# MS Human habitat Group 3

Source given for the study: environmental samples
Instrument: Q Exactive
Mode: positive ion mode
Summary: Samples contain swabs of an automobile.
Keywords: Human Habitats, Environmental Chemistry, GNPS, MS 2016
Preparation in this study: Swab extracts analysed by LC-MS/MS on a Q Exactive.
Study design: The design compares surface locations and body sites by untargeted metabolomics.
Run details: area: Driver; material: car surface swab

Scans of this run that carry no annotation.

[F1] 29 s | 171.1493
171.1517; 100
89.0724; 67
83.0870; 17
139.0408; 6
97.1029; 6
111.0458; 5

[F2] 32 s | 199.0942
199.0968; 100
95.0497; 57
128.9509; 54
173.0143; 48
191.0229; 47
99.0445; 47
146.9617; 44
131.9743; 42
155.0705; 36
155.9745; 36
137.0613; 35
139.0753; 33
113.9641; 33
135.0808; 31

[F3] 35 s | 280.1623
280.1630; 100
149.0235; 29
150.0267; 6
87.0453; 4
174.9713; 4
120.0822; 4
186.9716; 3
253.0044; 3
85.0298; 3
150.0793; 3
152.0703; 3
136.0640; 3
233.0717; 3
234.9932; 3

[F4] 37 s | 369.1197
369.1161; 100
146.0616; 26
133.0872; 11
207.0635; 9
139.0403; 6
325.2293; 6
87.0448; 6
216.1905; 5
136.0786; 5
95.0506; 5

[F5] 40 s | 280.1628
280.1630; 100
149.0234; 20
152.0683; 4
150.0268; 4
87.0454; 3
136.0774; 2
186.9718; 1
253.0040; 1
81.0710; 1
174.9707; 1

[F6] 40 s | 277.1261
259.1151; 100
277.1259; 92
149.0234; 59
233.0694; 16
260.1186; 13
236.1494; 8
251.0802; 8
207.0569; 7
163.0297; 5
87.0454; 5
219.0573; 5
259.0893; 4
86.0614; 4

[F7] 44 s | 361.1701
301.1367; 100
361.1696; 39
258.1306; 24
102.0918; 21
303.1453; 13
85.0297; 12
89.0611; 12
302.1449; 11
125.0010; 9
181.0510; 6

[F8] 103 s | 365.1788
347.1676; 100
365.1783; 92
324.2014; 26
348.1709; 20
86.0588; 7
87.0428; 6
266.1844; 6
89.0584; 5

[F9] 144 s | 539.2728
539.2673; 100
219.1015; 76
363.1687; 59
181.0495; 15
481.2617; 14
364.1720; 13
305.1271; 12
189.0909; 8
220.1050; 7
247.0846; 6
492.2926; 5
151.0409; 4
265.0967; 4
493.2951; 3

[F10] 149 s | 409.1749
363.1688; 100
364.1724; 22
305.1270; 14
247.0853; 13
265.0960; 5
287.1166; 5
114.0917; 4

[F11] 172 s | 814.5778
814.5773; 100

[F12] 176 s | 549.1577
549.1569; 100
181.0495; 12
207.1409; 2
114.0929; 2
89.0611; 2
109.0662; 2
149.0979; 2
220.0364; 2
189.1300; 2
95.0505; 2
87.0453; 2
107.0505; 1
137.0609; 1
365.0881; 1
